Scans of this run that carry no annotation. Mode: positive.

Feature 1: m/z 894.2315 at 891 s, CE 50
1048.570;100% 3230.241;91% 955.886;91% 1196.675;87% 941.482;86% 1651.688;84%

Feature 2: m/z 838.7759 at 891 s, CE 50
110.071;100% 129.102;65% 120.081;57% 93.987;33%

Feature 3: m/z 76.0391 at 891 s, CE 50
76.040;100% 47.699;95% 56.481;91% 44.070;84% 51.284;80%

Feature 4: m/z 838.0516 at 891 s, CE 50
228.422;100% 110.071;88% 93.985;62% 231.319;56% 89.329;54% 176.299;52% 120.766;51%

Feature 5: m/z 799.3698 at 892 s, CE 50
654.364;100% 655.066;80%

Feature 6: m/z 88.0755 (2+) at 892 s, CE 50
88.076;100% 70.065;41% 43.018;21% 43.054;10% 71.049;8% 113.691;8% 48.831;8% 149.507;7% 82.892;7%

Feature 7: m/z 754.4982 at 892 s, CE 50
487.861;100% 228.433;90% 221.428;87% 122.750;84% 144.233;83% 80.286;80%

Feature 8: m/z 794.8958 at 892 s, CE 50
110.071;100% 681.387;63% 193.929;58% 343.239;58% 92.122;56% 95.008;51%

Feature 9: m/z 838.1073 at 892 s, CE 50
110.071;100% 115.719;39% 207.465;38% 207.681;37%

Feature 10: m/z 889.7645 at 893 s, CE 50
805.467;100% 575.817;98%

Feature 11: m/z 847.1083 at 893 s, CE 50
2803.146;100% 885.694;79%

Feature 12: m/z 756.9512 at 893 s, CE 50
654.362;100%

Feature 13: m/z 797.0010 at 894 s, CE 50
654.360;100% 767.441;97% 467.187;46% 768.444;34% 655.365;34% 780.431;32% 772.430;31% 553.311;31% 656.366;28% 637.320;26% 538.230;25% 621.345;24% 582.275;21% 724.382;21% 728.915;21% 793.839;21% 466.276;20% 726.380;19% 554.290;16% 546.253;16%

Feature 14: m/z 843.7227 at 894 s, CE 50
838.844;100% 767.447;62% 648.054;52% 840.457;51%

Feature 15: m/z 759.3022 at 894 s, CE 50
568.667;100%

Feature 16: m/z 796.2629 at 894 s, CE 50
680.824;100% 768.441;95%

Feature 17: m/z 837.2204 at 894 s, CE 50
110.072;100% 604.583;36% 830.039;29% 225.905;26%

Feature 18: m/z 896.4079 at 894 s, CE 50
656.370;100% 654.367;94% 456.151;77%

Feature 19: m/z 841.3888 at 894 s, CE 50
654.358;100% 767.441;80% 772.927;35% 655.358;34% 820.482;34% 553.306;34% 467.189;30% 773.427;27% 768.444;26% 497.211;26% 554.296;25% 772.428;25% 791.411;24% 813.429;23% 749.441;22% 656.366;22% 795.411;22% 637.328;21% 693.382;20% 621.341;20% 484.284;20% 769.423;18% 636.846;18% 728.908;17% 445.206;16% 400.163;16% 785.447;16%

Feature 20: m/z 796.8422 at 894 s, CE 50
767.442;100% 654.357;99% 553.309;78% 768.436;53% 467.188;49% 524.249;45% 749.452;36% 621.354;36% 445.209;35% 417.214;32% 441.192;29% 726.381;28% 637.329;27% 655.354;26%

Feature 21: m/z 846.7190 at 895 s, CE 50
531.081;100% 416.378;88%

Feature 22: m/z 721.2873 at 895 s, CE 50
4871.868;100% 1549.332;89%

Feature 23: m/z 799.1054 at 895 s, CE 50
2515.334;100% 3058.514;95% 967.558;90%

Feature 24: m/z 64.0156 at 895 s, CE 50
51.007;100% 49.802;91% 51.233;87% 45.822;82% 47.501;79% 60.322;79% 53.779;79% 42.497;79% 48.460;78% 53.554;77% 44.728;77% 46.742;77% 45.712;76% 50.261;76% 44.774;76% 60.065;69% 49.058;69% 50.968;67% 60.932;65% 58.933;64%

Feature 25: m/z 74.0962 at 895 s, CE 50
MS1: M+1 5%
74.096;100% 46.065;11%

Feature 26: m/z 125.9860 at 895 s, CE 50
84.959;100% 108.045;98% 68.358;43% 64.751;42% 64.486;39% 58.262;39% 40.758;38%

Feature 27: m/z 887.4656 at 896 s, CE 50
424.954;100% 802.493;97% 514.851;95% 732.812;93% 612.491;92% 522.263;91% 718.285;89% 496.070;88% 741.701;87% 441.194;87% 857.747;87% 720.882;86% 484.910;86% 553.810;86% 775.632;85% 515.386;83% 826.794;81% 805.224;79%

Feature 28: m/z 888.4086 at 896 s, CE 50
110.071;100% 120.081;68% 129.102;55% 303.044;35% 115.847;34%

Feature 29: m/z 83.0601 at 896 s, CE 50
42.034;100% 83.060;24%

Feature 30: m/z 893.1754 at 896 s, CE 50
767.439;100% 827.216;70% 654.353;67% 808.468;52%

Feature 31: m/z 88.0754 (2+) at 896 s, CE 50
88.076;100% 70.065;37% 43.018;16% 163.858;9% 58.437;9% 57.505;9% 99.639;9% 40.912;8%

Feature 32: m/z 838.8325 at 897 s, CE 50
110.071;100% 129.103;45% 120.081;43% 768.704;32% 645.574;31% 90.118;29% 266.238;29%

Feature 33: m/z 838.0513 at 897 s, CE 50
110.071;100% 228.429;68% 640.444;63% 106.711;56% 254.108;52%

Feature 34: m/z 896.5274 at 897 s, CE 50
512.296;100% 473.233;82% 549.037;80%

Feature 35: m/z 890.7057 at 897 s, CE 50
654.355;100% 767.444;91% 553.310;39% 768.451;39% 524.249;33% 467.189;33% 749.438;32% 866.496;29% 772.923;29% 820.472;28% 538.228;24% 637.327;23% 795.408;23% 554.291;22% 885.495;22% 772.420;21% 400.165;21% 497.214;20% 655.362;19% 607.354;19% 813.417;18% 831.806;18% 865.478;17% 867.501;17% 546.257;16% 807.433;16% 471.270;16% 842.455;16% 790.402;15% 657.374;15%

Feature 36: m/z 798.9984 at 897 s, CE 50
538.210;100%

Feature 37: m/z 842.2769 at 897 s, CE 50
767.438;100% 768.450;94% 765.205;82% 777.880;82%

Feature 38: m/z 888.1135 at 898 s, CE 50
3209.042;100% 4986.538;90%

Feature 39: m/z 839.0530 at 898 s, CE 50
110.072;100% 129.103;49% 136.076;43% 120.081;39% 123.871;27%

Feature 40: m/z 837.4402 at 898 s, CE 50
110.072;100% 536.148;33% 577.088;33% 736.031;33% 250.192;30%

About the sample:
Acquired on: Thermo Orbitrap Exploris 240
Sample: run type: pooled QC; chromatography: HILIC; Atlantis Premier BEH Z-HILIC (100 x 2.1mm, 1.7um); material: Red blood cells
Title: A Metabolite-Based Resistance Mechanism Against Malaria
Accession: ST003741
